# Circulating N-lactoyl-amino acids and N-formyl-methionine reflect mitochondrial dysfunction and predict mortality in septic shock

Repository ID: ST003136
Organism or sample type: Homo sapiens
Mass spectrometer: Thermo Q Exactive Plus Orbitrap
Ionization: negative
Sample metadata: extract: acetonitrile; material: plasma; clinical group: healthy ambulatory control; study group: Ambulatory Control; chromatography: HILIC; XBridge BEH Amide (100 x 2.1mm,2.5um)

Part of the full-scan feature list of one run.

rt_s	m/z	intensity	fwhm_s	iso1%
256	255.822	1.0e5	10	-
256	296.074	9.8e4	6	-
256	317.039	5.3e4	5	-
256	151.040	4.3e4	47	-
256	113.061	4.1e4	11	-
256	80.917	3.4e4	9	-
257	91.051	3.6e5	6	-
257	103.015	1.9e5	5	-
257	541.265	1.6e5	7	23
257	172.958	1.1e5	7	-
257	122.025	1.0e5	16	-
257	188.010	8.3e4	4	-
257	116.984	8.2e4	4	-
257	201.053	7.4e4	7	-
257	217.976	6.5e4	6	-
257	285.061	6.5e4	5	-
258	153.030	3.9e5	9	-
258	306.058	1.8e5	7	-
258	253.108	1.7e5	6	-
258	327.024	1.6e5	6	-
258	303.018	9.4e4	7	-
258	219.066	8.2e4	5	-
258	279.039	7.2e4	6	-
258	244.060	6.4e4	5	-
258	329.021	5.8e4	6	-
258	265.044	5.7e4	6	-
258	231.068	5.4e4	5	-
258	487.132	5.3e4	5	-
258	99.957	5.2e4	12	-
258	358.980	4.8e4	6	-
258	223.009	4.2e4	7	-
258	125.036	3.5e4	34	-
258	126.056	2.9e4	28	-
258	114.934	2.8e4	18	-
258	183.041	2.8e4	10	-
260	301.021	3.0e5	7	-
260	217.053	2.9e5	10	-
260	220.063	2.8e5	10	-
260	220.976	1.5e5	5	-
260	216.056	6.3e4	9	-
260	183.098	6.1e4	9	-
260	269.035	5.4e4	11	-
260	372.866	3.8e4	9	-
260	220.887	3.2e4	29	-
261	175.018	3.8e5	6	-
261	298.933	2.6e5	9	-
261	300.930	1.6e5	9	-
261	427.085	1.5e5	5	-
261	356.892	1.3e5	9	-
261	157.062	9.2e4	9	-
261	414.851	5.7e4	9	-
261	384.080	5.7e4	5	-
261	256.949	3.7e4	6	-
261	432.822	3.2e4	6	-
261	265.019	3.0e4	6	-
261	418.845	3.0e4	7	-
262	240.975	6.8e5	9	6
262	140.010	6.3e5	9	-
262	139.026	3.5e5	9	-
262	389.021	2.8e5	6	-
262	96.021	2.3e5	10	-
262	184.013	2.2e5	9	-
262	254.080	2.2e5	6	-
262	184.073	2.2e5	7	-
262	97.005	2.1e5	9	-
262	358.889	1.4e5	9	-
262	367.039	1.3e5	5	-
262	446.980	1.2e5	6	-
262	267.994	1.1e5	9	-
262	416.848	7.3e4	10	-
262	256.077	7.1e4	6	-
262	504.939	5.6e4	6	-
262	122.000	3.9e4	10	-
262	158.939	3.6e4	18	-
262	360.886	3.4e4	7	-
262	322.978	3.2e4	10	-
262	200.104	3.2e4	9	-
262	302.927	2.9e4	6	-
262	253.217	2.9e4	35	-
264	146.046	4.9e5	6	-
264	300.952	7.8e4	7	-
264	613.359	5.9e4	7	-
264	204.998	3.9e4	9	-
264	506.935	2.9e4	5	-
264	127.077	2.8e4	29	-
265	199.805	5.5e5	6	-
265	158.082	2.8e5	7	-
265	303.072	1.9e5	5	-
265	160.842	1.8e5	6	-
265	216.088	1.6e5	5	-
265	162.839	1.5e5	7	-
265	415.198	9.4e4	7	-
265	225.113	9.0e4	7	-
265	218.067	6.8e4	6	-
265	117.929	6.2e4	24	-
265	236.953	4.2e4	16	-
265	374.863	3.8e4	9	-
265	192.911	3.0e4	9	-
266	194.906	6.3e5	9	-
266	124.002	2.1e5	45	-
266	219.078	1.9e5	7	-
266	562.171	1.5e5	6	32
266	330.919	8.2e4	7	-
266	156.067	7.7e4	7	-
266	115.921	7.4e4	17	-
266	138.023	6.7e4	7	-
266	221.077	6.0e4	5	-
266	316.890	4.5e4	11	-
266	185.022	3.7e4	16	-
266	250.835	3.5e4	21	-
266	209.934	3.2e4	11	-
266	114.031	3.1e4	12	-
266	332.916	3.0e4	5	-
266	235.073	2.8e4	6	-
267	212.090	2.8e5	7	-
267	131.084	1.3e5	7	-
267	233.026	1.2e5	7	-
267	188.046	9.6e4	7	-
267	172.062	8.5e4	6	-
267	309.086	4.8e4	5	-
267	272.883	4.5e4	10	-
267	235.023	4.1e4	6	-
267	290.848	3.1e4	21	-
268	181.037	5.7e5	6	8
268	146.082	2.0e5	6	-
268	220.029	9.8e4	9	-
268	174.041	7.9e4	10	-
268	227.129	6.9e4	12	-
268	292.845	4.1e4	22	-
268	296.927	2.8e4	11	-
270	218.020	2.1e5	6	-
270	152.996	1.4e5	6	-
270	256.934	4.2e4	15	-
270	280.979	3.6e4	13	-
270	234.887	3.5e4	23	-
271	304.044	1.0e5	9	-
271	211.082	7.5e4	6	-
271	191.009	6.9e4	4	-
271	253.120	6.0e4	7	-
271	245.039	5.1e4	5	-
271	339.964	4.1e4	7	-
271	232.890	3.5e4	26	-
272	144.067	5.2e5	6	7
272	93.046	3.0e5	6	-
272	283.078	2.9e5	9	9
272	293.105	1.3e5	5	-
272	201.054	1.2e5	6	-
272	249.079	1.2e5	6	-
272	311.116	1.2e5	5	-
272	252.089	1.1e5	6	-
272	264.086	7.9e4	7	-
272	157.037	7.7e4	13	-
272	255.035	7.5e4	7	-
272	165.077	6.3e4	9	-
272	233.057	6.1e4	16	-
272	248.077	5.8e4	6	-
272	381.152	5.6e4	5	-
272	220.083	5.2e4	15	-
272	203.051	5.2e4	6	-
272	286.912	4.8e4	9	-
272	306.041	3.3e4	7	-
272	252.979	3.3e4	11	-
273	173.994	5.2e5	5	-
273	142.051	3.6e5	10	5
273	279.089	2.8e5	6	-
273	175.991	1.6e5	5	-
273	215.104	1.4e5	10	-
273	138.017	1.3e5	6	-
273	217.048	1.2e5	6	-
273	159.011	1.1e5	5	-
273	198.038	1.1e5	5	-
273	278.093	8.2e4	6	-
273	176.036	7.9e4	7	-
273	300.112	7.4e4	5	-
273	201.013	6.5e4	6	-
273	176.056	6.1e4	6	-
273	219.045	5.1e4	5	-
273	116.031	5.1e4	6	-
273	116.039	5.0e4	5	-
273	202.029	4.7e4	6	-
273	337.125	4.6e4	6	-
273	195.976	4.5e4	5	-
273	220.021	4.3e4	5	-
273	215.129	4.1e4	9	-
273	198.090	4.0e4	9	-
273	165.034	3.5e4	6	-
273	141.023	3.4e4	11	-
274	77.021	6.5e5	6	-
274	222.135	3.8e5	20	-
274	145.014	3.6e5	9	-
274	260.023	3.4e5	10	11
274	206.002	3.3e5	7	-
274	146.046	3.0e5	9	-
274	199.059	1.7e5	11	-
274	282.005	1.5e5	9	-
274	203.037	1.3e5	5	-
274	239.093	1.3e5	5	-
274	201.989	1.3e5	4	-
274	230.047	1.3e5	9	-
274	100.041	1.1e5	11	-
274	188.036	1.0e5	9	-
274	207.999	9.7e4	7	-
274	176.994	9.3e4	6	-
274	233.021	8.7e4	7	-
274	173.026	7.9e4	6	-
274	120.996	6.9e4	7	-
274	194.046	6.3e4	10	-
274	247.063	5.9e4	5	-
274	287.069	5.6e4	5	-
274	223.009	4.6e4	5	-
274	198.976	4.3e4	18	-
274	175.039	4.2e4	5	-
274	371.105	3.8e4	11	-
274	119.039	3.1e4	6	-
276	102.020	5.1e5	10	-
276	82.030	1.9e5	8	-
276	191.108	1.6e5	6	-
276	222.098	1.3e5	7	-
276	208.966	1.0e5	5	-
276	311.062	7.0e4	5	-
276	365.120	6.2e4	5	-
276	340.125	5.7e4	6	-
276	104.027	4.5e4	6	-
276	179.997	3.9e4	6	-
276	141.011	3.5e4	32	-
276	322.009	3.0e4	7	-
277	255.088	6.7e5	5	16
277	116.972	4.1e5	22	-
277	118.969	1.4e5	17	-
277	171.041	1.2e5	7	-
277	307.084	1.0e5	8	-
277	302.661	8.2e4	6	-
277	222.937	6.6e4	10	-
277	259.013	5.9e4	5	-
277	372.097	5.6e4	5	-
277	319.077	5.5e4	5	-
277	324.094	5.4e4	7	-
277	132.030	4.5e4	13	-
277	299.098	4.4e4	6	-
277	211.001	4.1e4	11	-
277	211.098	3.5e4	11	-
278	328.107	7.2e5	6	-
278	163.061	3.5e5	16	7
278	147.066	2.0e5	6	-
278	369.134	1.7e5	8	16
278	181.009	1.7e5	16	-
278	173.057	1.4e5	11	-
278	132.997	1.2e5	7	-
278	157.025	1.2e5	5	-
278	332.145	1.1e5	7	-
278	113.036	1.1e5	16	-
278	331.071	8.2e4	6	-
278	296.099	8.0e4	6	-
278	246.981	6.8e4	8	-
278	156.965	6.5e4	19	-
278	76.959	5.4e4	23	-
278	339.110	4.9e4	11	-
278	365.135	4.4e4	5	-
278	173.082	3.9e4	30	-
278	305.023	2.9e4	7	-
279	99.007	3.7e5	18	-
279	141.067	2.5e5	5	-
279	152.048	2.2e5	6	-
279	283.030	2.2e5	6	-
279	102.056	2.1e5	6	-
279	154.062	1.6e5	6	-
279	94.981	1.4e5	35	-
279	326.125	1.4e5	7	-
279	74.962	1.2e5	33	-
279	217.119	1.0e5	7	-
279	100.986	9.4e4	8	-
279	178.072	9.2e4	5	-
279	187.109	8.7e4	6	-
279	154.045	7.1e4	6	-
279	282.033	6.9e4	5	-
279	451.209	6.1e4	6	-
279	118.952	4.6e4	11	-
279	325.077	4.3e4	6	-
279	142.996	3.2e4	8	-
279	263.012	2.8e4	6	-
279	164.978	2.8e4	5	-
281	198.114	2.7e5	6	-
281	202.109	1.2e5	7	-
281	159.077	5.1e4	5	-
281	210.077	5.0e4	5	-
281	182.989	3.4e4	13	-
282	213.113	1.3e5	6	-
282	339.056	1.2e5	15	-
282	245.034	8.1e4	7	-
282	321.994	5.2e4	5	-
283	209.057	4.5e5	6	10
283	204.014	3.7e5	11	-
283	266.014	8.6e4	8	-
283	286.017	6.0e4	7	-
283	261.973	5.1e4	8	-
283	346.038	3.3e4	7	-
283	338.060	2.9e4	10	-
284	82.954	5.3e5	4	-
284	264.035	2.1e5	12	-
284	226.058	1.5e5	10	-
284	504.132	1.4e5	6	-
284	403.122	8.5e4	5	-
284	297.146	7.1e4	6	-
284	201.113	6.4e4	7	-
284	142.087	6.3e4	8	-
284	469.056	5.7e4	9	-
284	409.035	4.7e4	6	-
284	199.072	4.1e4	6	-
284	244.006	3.1e4	8	-
285	592.074	7.6e5	7	18
285	311.666	3.6e5	6	40
285	445.012	2.9e5	9	9
285	624.339	1.0e5	5	-
285	106.044	5.1e4	5	-
285	650.033	4.6e4	5	-
285	281.957	3.7e4	8	-
285	284.052	3.6e4	6	-
285	173.093	3.2e4	6	-
286	262.070	5.4e5	8	12
286	468.171	5.2e5	7	17
286	365.071	4.6e5	7	7
286	383.123	3.7e5	6	-
286	122.000	2.7e5	7	-
286	267.010	2.2e5	8	-
286	403.027	2.1e5	7	-
286	214.102	2.0e5	6	-
286	590.109	1.8e5	6	-
286	608.048	1.5e5	6	-
286	202.049	1.4e5	8	-
286	673.193	1.4e5	6	-
286	322.065	1.3e5	8	-
286	171.041	1.2e5	8	-
286	443.046	1.2e5	7	-
286	181.064	1.1e5	7	-
286	797.096	1.1e5	7	-
286	319.143	9.8e4	6	-
286	208.062	9.6e4	6	-
286	343.187	8.8e4	5	-
286	305.039	7.2e4	6	-
286	405.104	6.4e4	5	-
286	107.050	6.2e4	7	-
286	401.062	5.7e4	6	-
286	236.002	5.6e4	7	-
286	460.986	4.7e4	8	-
286	278.044	4.3e4	7	-
286	526.129	4.2e4	5	-
286	127.051	4.1e4	19	-
286	242.985	3.1e4	30	-
286	92.005	2.9e4	13	-
288	103.040	6.6e5	5	-
288	111.031	3.3e5	8	-
288	112.015	3.0e5	11	-
288	360.130	2.0e5	7	-
288	163.040	1.9e5	7	-
288	140.023	1.7e5	8	-
288	148.041	1.4e5	11	-
288	166.003	1.2e5	8	-
288	119.050	9.3e4	7	-
288	93.035	9.0e4	9	-
288	245.078	7.3e4	9	-
288	541.265	6.7e4	5	-
288	294.993	5.5e4	14	-
288	361.007	4.9e4	12	-
288	441.081	4.6e4	6	-
288	140.035	4.4e4	34	-
288	134.061	4.0e4	6	-
288	324.073	3.6e4	13	-
288	147.033	2.8e4	11	-
289	85.005	6.8e5	38	-
289	92.928	4.2e5	5	-
289	238.025	4.0e5	8	14
289	98.949	3.2e5	9	-
289	94.925	3.1e5	5	-
289	182.112	2.1e5	14	-
289	245.043	2.1e5	12	-
289	145.014	2.0e5	17	-
289	122.025	2.0e5	12	-
289	524.101	1.6e5	5	-
289	217.083	1.6e5	6	-
289	208.935	1.5e5	6	-
289	317.114	1.3e5	5	-
289	136.040	1.3e5	8	-
289	297.949	1.2e5	5	-
289	447.009	1.2e5	8	-
289	319.080	1.2e5	5	-
289	258.075	1.2e5	6	-
289	182.003	8.8e4	6	-
289	277.074	8.4e4	9	-
289	255.965	7.8e4	8	-
289	280.084	7.4e4	11	-
289	201.026	6.1e4	14	-
289	295.984	5.8e4	6	-
289	210.932	5.2e4	7	-
289	506.183	5.1e4	5	-
289	502.971	3.9e4	7	-
289	205.052	3.6e4	8	-
289	249.981	3.2e4	5	-
289	88.997	2.9e4	13	-
290	192.030	2.3e5	8	-
290	339.092	1.9e5	7	-
